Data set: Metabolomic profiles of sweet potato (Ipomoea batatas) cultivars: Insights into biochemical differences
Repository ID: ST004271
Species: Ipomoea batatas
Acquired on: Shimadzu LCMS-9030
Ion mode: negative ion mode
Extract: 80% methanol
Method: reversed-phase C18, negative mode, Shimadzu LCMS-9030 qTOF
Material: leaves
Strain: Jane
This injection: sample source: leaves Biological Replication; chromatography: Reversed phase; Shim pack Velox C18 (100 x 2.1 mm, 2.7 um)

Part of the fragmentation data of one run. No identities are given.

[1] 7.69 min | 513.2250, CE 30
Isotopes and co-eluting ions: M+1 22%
mass/charge: 167.011,277.217,445.236
norm. int.: 0.10,1.00,0.06

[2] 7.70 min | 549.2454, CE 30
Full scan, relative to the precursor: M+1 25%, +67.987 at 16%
mass/charge: 152.969,152.996,245.043,253.217,381.294,481.259
norm. int.: 0.03,0.38,1.00,0.38,0.22,0.64

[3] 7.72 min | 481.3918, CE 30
mass/charge: 150.979,152.996,153.061,153.070,153.083,171.006,227.034,245.043,245.128,245.138,245.149,253.217,409.309
norm. int.: 0.01,1.00,0.02,0.01,0.01,0.14,0.07,0.89,0.01,0.01,0.02,0.29,0.01

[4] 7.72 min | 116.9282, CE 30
mass/charge: 100.549,100.925
norm. int.: 0.54,1.00

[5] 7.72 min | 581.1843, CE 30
mass/charge: 148.991,152.986,164.986,182.997,206.999,225.007,243.017,281.248,299.044
norm. int.: 0.07,0.08,0.22,0.07,0.08,1.00,0.09,0.13,0.21

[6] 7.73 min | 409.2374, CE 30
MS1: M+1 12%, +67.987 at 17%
mass/charge: 152.995
norm. int.: 1.00

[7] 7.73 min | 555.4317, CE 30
mass/charge: 122.976,125.024,134.975,148.991,152.986,164.986,206.996,225.007,255.232,299.044,555.433
norm. int.: 0.04,0.06,0.04,0.10,0.11,0.22,0.12,1.00,0.11,0.22,0.28

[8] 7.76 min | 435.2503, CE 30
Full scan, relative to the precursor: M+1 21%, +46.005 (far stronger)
mass/charge: 152.996
norm. int.: 1.00

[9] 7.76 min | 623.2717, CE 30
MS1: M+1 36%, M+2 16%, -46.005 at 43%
mass/charge: 555.286
norm. int.: 1.00

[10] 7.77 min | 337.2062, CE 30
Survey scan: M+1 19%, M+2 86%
mass/charge: 337.208
norm. int.: 1.00

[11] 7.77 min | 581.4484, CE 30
mass/charge: 101.023,125.024,148.991,152.986,164.987,182.996,206.996,225.008,243.020,281.248,299.044,581.449
norm. int.: 0.04,0.08,0.09,0.19,0.25,0.05,0.10,1.00,0.07,0.13,0.21,0.16

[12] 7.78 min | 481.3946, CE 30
mass/charge: 152.995,153.898,171.006,227.032,245.043,245.140,253.218
norm. int.: 1.00,0.01,0.16,0.09,0.84,0.03,0.25

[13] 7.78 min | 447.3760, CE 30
mass/charge: 110.985,167.011,185.022,279.233,279.314,279.351
norm. int.: 0.01,0.01,0.02,1.00,0.02,0.02

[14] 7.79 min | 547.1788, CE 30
mass/charge: 164.904,167.011,185.023,193.908,347.260,379.286,379.405,379.417,380.020
norm. int.: 0.01,0.01,0.01,0.01,0.06,1.00,0.03,0.03,0.01

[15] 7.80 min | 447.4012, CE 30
mass/charge: 185.022,279.233,279.332
norm. int.: 0.02,1.00,0.01

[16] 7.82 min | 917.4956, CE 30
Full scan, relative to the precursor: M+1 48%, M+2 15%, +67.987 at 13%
mass/charge: 100.933,251.280,279.233,447.253,447.823,917.495
norm. int.: 0.02,0.04,0.78,1.00,0.02,0.57

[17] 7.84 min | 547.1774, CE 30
mass/charge: 164.905,167.012,178.884,178.921,193.908,194.915,210.911,249.933,250.942,266.937,347.259,379.286,379.418,547.179
norm. int.: 0.07,0.03,0.09,0.03,0.08,0.06,0.04,0.03,0.03,0.04,0.07,1.00,0.04,0.05

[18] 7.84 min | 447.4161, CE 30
mass/charge: 110.985,185.022,261.222,279.233,279.345
norm. int.: 0.01,0.02,0.01,1.00,0.02

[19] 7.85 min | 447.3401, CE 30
mass/charge: 185.022,279.233
norm. int.: 0.02,1.00

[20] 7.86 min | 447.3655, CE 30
mass/charge: 110.985,185.022,279.233
norm. int.: 0.01,0.02,1.00

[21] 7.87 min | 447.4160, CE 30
mass/charge: 110.985,185.022,279.233,279.349
norm. int.: 0.01,0.02,1.00,0.01

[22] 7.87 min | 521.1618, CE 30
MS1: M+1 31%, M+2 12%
mass/charge: 163.896,164.905,178.885,178.920,193.908,194.916,210.911,248.927,250.942,521.159
norm. int.: 0.23,0.84,0.66,0.41,1.00,0.52,0.24,0.35,0.45,0.23

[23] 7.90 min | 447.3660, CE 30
mass/charge: 110.985,185.022,261.222,279.233
norm. int.: 0.01,0.02,0.01,1.00

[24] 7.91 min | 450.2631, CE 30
mass/charge: 279.232,280.236,281.239,282.243
norm. int.: 0.12,1.00,0.41,0.59

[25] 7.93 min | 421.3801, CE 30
mass/charge: 110.985,152.996,167.011,185.022,185.095,185.104,185.114,253.217
norm. int.: 0.38,0.09,0.02,1.00,0.01,0.01,0.02,0.06

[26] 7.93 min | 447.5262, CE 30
mass/charge: 185.022,279.233,279.350
norm. int.: 0.02,1.00,0.01

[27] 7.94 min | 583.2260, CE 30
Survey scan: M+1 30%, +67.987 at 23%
mass/charge: 279.233,424.649,447.252
norm. int.: 1.00,0.03,0.27

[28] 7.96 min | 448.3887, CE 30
mass/charge: 110.985,167.011,185.022,279.233,280.236,280.344
norm. int.: 0.01,0.01,0.02,0.23,1.00,0.04

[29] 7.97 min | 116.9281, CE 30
mass/charge: 100.925
norm. int.: 1.00

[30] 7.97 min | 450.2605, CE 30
mass/charge: 279.233,280.236,281.239,282.242
norm. int.: 0.16,1.00,0.29,0.93

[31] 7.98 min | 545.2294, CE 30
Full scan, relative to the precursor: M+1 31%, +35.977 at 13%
mass/charge: 279.233,447.255
norm. int.: 1.00,0.06

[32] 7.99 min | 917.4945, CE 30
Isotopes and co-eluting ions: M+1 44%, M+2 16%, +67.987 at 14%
mass/charge: 279.232,447.252,895.213,917.495
norm. int.: 0.68,1.00,0.01,0.56

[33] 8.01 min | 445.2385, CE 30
mass/charge: 277.217
norm. int.: 1.00

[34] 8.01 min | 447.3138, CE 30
mass/charge: 110.985,167.011,185.022,279.233
norm. int.: 0.02,0.04,0.02,1.00

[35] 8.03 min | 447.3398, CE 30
mass/charge: 110.985,167.011,185.022,279.233
norm. int.: 0.03,0.05,0.02,1.00

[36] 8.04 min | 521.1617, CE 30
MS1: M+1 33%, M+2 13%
mass/charge: 116.928,164.904,164.993,178.884,178.920,193.908,194.916,210.909,220.929,236.925,249.933,250.942,266.937,521.164
norm. int.: 0.16,1.00,0.11,0.35,0.35,0.81,0.45,0.13,0.09,0.21,0.21,0.43,0.19,0.24

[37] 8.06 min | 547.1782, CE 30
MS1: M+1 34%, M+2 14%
mass/charge: 110.985,164.905,167.011,178.883,178.921,193.908,194.915,210.912,250.942,379.285,423.107,511.159,529.167,547.178
norm. int.: 0.17,0.44,0.18,0.17,0.10,0.47,0.38,0.09,0.12,1.00,0.08,0.12,0.10,0.13

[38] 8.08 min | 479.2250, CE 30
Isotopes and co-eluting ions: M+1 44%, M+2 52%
mass/charge: 152.995,185.022,253.217,267.818,359.150
norm. int.: 0.83,1.00,0.82,0.27,0.54

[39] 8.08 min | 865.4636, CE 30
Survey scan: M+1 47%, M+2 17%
mass/charge: 185.022,253.217,421.237,571.152,865.466
norm. int.: 0.53,0.37,1.00,0.02,0.40

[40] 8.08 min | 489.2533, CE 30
mass/charge: 110.985,152.995,167.012,185.022,253.217,359.048,359.079,359.154,359.265,359.295,421.236,427.217,427.339,443.247
norm. int.: 0.05,0.01,0.08,0.41,0.09,0.02,0.02,1.00,0.05,0.01,0.02,0.61,0.04,0.02

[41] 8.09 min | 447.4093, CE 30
mass/charge: 110.985,167.011,185.022,261.222,279.233
norm. int.: 0.02,0.06,0.02,0.01,1.00

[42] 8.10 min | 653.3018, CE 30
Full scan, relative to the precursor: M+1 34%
mass/charge: 285.126,447.139,473.632,653.304
norm. int.: 0.11,0.05,0.03,1.00

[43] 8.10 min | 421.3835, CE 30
mass/charge: 110.985,152.995,167.012,185.022,185.104,185.117,253.218
norm. int.: 0.41,0.09,0.13,1.00,0.01,0.02,0.09

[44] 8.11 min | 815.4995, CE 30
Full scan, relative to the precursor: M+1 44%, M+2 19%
mass/charge: 815.498
norm. int.: 1.00

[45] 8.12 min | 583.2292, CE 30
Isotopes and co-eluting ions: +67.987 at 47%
mass/charge: 167.011,279.235,447.251,515.224
norm. int.: 0.14,1.00,0.49,0.06

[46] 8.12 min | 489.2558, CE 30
mass/charge: 110.985,149.028,152.995,159.083,167.011,185.022,253.217,359.154,359.259,359.279,359.291,359.934,427.217,427.338
norm. int.: 0.04,0.02,0.02,0.02,0.06,0.43,0.08,1.00,0.04,0.02,0.01,0.01,0.61,0.02

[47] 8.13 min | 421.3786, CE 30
mass/charge: 110.985,152.995,167.011,185.022,185.092,185.105,185.114,185.125,253.217
norm. int.: 0.43,0.10,0.15,1.00,0.02,0.01,0.02,0.01,0.08

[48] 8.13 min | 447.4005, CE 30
mass/charge: 110.985,167.011,185.022,279.233,279.332,279.728
norm. int.: 0.03,0.07,0.02,1.00,0.01,0.01

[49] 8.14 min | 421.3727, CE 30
mass/charge: 110.985,152.995,167.011,185.022,185.095,185.105,185.113,253.217
norm. int.: 0.42,0.10,0.14,1.00,0.01,0.01,0.02,0.09

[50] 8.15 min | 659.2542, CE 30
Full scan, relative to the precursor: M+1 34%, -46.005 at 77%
mass/charge: 150.837,152.994,171.005,321.973,350.327,350.793,537.228,581.218,613.243
norm. int.: 0.04,0.18,0.11,0.03,0.05,0.03,1.00,0.34,0.14

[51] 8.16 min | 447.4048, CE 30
mass/charge: 110.985,167.011,185.023,279.233,279.334
norm. int.: 0.03,0.07,0.02,1.00,0.01

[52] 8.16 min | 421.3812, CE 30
mass/charge: 110.985,152.996,167.011,185.022,185.095,185.104,185.114,253.217
norm. int.: 0.39,0.10,0.16,1.00,0.02,0.01,0.01,0.10

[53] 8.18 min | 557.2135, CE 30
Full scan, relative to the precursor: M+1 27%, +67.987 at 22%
mass/charge: 185.023,253.216,421.238
norm. int.: 1.00,0.30,0.41

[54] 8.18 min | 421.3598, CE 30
mass/charge: 110.985,152.995,167.011,185.022,185.092,185.105,185.114,253.217
norm. int.: 0.42,0.10,0.15,1.00,0.02,0.01,0.02,0.08

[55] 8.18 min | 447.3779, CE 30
mass/charge: 110.985,167.011,185.022,279.233,279.334
norm. int.: 0.03,0.07,0.01,1.00,0.02

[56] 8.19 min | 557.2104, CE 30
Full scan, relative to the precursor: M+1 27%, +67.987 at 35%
mass/charge: 185.022,234.999,242.944,253.218,421.238
norm. int.: 1.00,0.12,0.15,0.67,0.43

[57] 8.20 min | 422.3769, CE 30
mass/charge: 110.985,111.990,152.995,167.012,184.897,185.022,185.105,185.198,185.950,185.992,186.026,186.207,253.218,254.221
norm. int.: 0.42,0.04,0.09,0.21,0.02,1.00,0.02,0.02,0.03,0.01,0.30,0.01,0.03,0.08

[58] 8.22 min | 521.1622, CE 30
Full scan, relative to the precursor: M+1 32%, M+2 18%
mass/charge: 164.904,193.907,194.915,249.929,250.940
norm. int.: 1.00,1.00,0.52,0.45,0.73

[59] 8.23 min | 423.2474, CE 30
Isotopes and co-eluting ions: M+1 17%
mass/charge: 110.985,112.990,167.012,185.022,186.028,187.027,255.233,256.209
norm. int.: 0.04,0.03,0.03,0.10,0.01,0.08,1.00,0.01

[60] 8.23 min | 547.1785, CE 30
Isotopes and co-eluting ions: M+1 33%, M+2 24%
mass/charge: 164.906,185.019,193.908,194.918,379.288
norm. int.: 0.74,0.15,0.27,0.59,1.00

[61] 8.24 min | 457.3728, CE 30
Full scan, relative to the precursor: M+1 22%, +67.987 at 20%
mass/charge: 313.260,367.303,385.315,457.372
norm. int.: 0.18,0.15,1.00,0.32

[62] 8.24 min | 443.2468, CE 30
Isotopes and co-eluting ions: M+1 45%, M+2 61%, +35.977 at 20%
mass/charge: 359.153,427.216
norm. int.: 1.00,0.40

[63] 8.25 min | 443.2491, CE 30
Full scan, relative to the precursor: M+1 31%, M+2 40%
mass/charge: 359.153,360.447,427.217
norm. int.: 1.00,0.07,0.42

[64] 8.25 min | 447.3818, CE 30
mass/charge: 110.985,167.011,185.022,279.233,279.328,279.345
norm. int.: 0.02,0.07,0.02,1.00,0.03,0.03

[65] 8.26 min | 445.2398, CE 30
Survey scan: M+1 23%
mass/charge: 277.217,361.150
norm. int.: 1.00,0.57

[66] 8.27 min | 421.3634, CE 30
mass/charge: 110.957,110.985,152.995,167.011,185.022,185.093,185.106,253.218
norm. int.: 0.01,0.36,0.08,0.14,1.00,0.02,0.02,0.08

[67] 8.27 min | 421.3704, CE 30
mass/charge: 110.985,111.054,152.995,167.011,185.022,185.083,185.105,185.114,253.218
norm. int.: 0.42,0.01,0.09,0.18,1.00,0.01,0.01,0.01,0.10

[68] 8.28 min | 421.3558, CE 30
mass/charge: 110.985,152.995,167.011,184.882,184.915,185.022,185.074,185.093,185.105,185.124,185.193,185.214,185.885,253.217
norm. int.: 0.46,0.09,0.23,0.01,0.01,1.00,0.01,0.02,0.02,0.01,0.03,0.02,0.02,0.12

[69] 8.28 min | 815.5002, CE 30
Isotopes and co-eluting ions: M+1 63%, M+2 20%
mass/charge: 225.007,815.498
norm. int.: 0.06,1.00

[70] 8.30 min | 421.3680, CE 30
mass/charge: 110.985,152.995,167.011,184.882,184.915,185.022,185.093,185.199,185.214,185.833,185.850,185.888,186.008,253.217
norm. int.: 0.47,0.12,0.20,0.01,0.01,1.00,0.02,0.02,0.01,0.01,0.01,0.01,0.01,0.08

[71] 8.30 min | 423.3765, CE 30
mass/charge: 110.985,185.023,255.233,255.321
norm. int.: 0.01,0.02,1.00,0.02

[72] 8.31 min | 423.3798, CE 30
mass/charge: 185.022,255.233
norm. int.: 0.02,1.00

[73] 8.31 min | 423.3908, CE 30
mass/charge: 185.022,255.233
norm. int.: 0.02,1.00

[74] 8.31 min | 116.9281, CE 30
mass/charge: 100.925
norm. int.: 1.00

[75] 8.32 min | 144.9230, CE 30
mass/charge: 100.934
norm. int.: 1.00

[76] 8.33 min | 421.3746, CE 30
mass/charge: 110.985,111.108,152.995,167.011,184.881,184.897,185.022,185.093,185.124,185.833,185.888,186.010,186.045,253.218
norm. int.: 0.38,0.01,0.11,0.13,0.02,0.01,1.00,0.02,0.03,0.02,0.01,0.01,0.02,0.08

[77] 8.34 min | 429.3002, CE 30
mass/charge: 117.034,191.617,429.301
norm. int.: 1.00,0.13,0.58

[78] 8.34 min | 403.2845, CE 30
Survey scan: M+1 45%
mass/charge: 117.034,403.283
norm. int.: 1.00,0.22

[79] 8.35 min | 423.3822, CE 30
mass/charge: 110.985,185.022,255.233,255.320
norm. int.: 0.01,0.01,1.00,0.02

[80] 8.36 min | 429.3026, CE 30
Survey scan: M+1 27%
mass/charge: 117.034,429.302
norm. int.: 1.00,0.86

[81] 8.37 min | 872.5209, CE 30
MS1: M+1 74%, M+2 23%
mass/charge: 100.934,130.943,490.230
norm. int.: 0.41,1.00,0.10

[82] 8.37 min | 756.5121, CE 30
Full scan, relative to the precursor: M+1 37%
mass/charge: 100.933,130.944,302.447
norm. int.: 0.54,1.00,0.12

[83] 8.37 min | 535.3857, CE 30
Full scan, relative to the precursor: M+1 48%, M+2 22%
mass/charge: 489.384
norm. int.: 1.00

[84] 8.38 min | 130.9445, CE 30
mass/charge: 100.932
norm. int.: 1.00

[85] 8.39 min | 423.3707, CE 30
mass/charge: 167.011,185.022,255.233,255.320
norm. int.: 0.01,0.01,1.00,0.02

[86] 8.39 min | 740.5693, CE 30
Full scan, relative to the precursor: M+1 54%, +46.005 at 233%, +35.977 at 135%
mass/charge: 578.520,740.568
norm. int.: 1.00,1.00

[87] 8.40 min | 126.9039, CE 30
mass/charge: 126.903
norm. int.: 1.00

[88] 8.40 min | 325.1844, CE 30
mass/charge: 183.012,325.184
norm. int.: 1.00,0.88

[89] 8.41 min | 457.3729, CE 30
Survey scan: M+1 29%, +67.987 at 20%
mass/charge: 313.257,331.270,367.303,385.314,457.374
norm. int.: 0.24,0.17,0.14,1.00,0.45

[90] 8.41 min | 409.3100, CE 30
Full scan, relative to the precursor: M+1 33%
mass/charge: 350.361,409.313
norm. int.: 0.06,1.00

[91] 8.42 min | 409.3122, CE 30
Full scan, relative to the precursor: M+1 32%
mass/charge: 335.236,409.311
norm. int.: 0.10,1.00
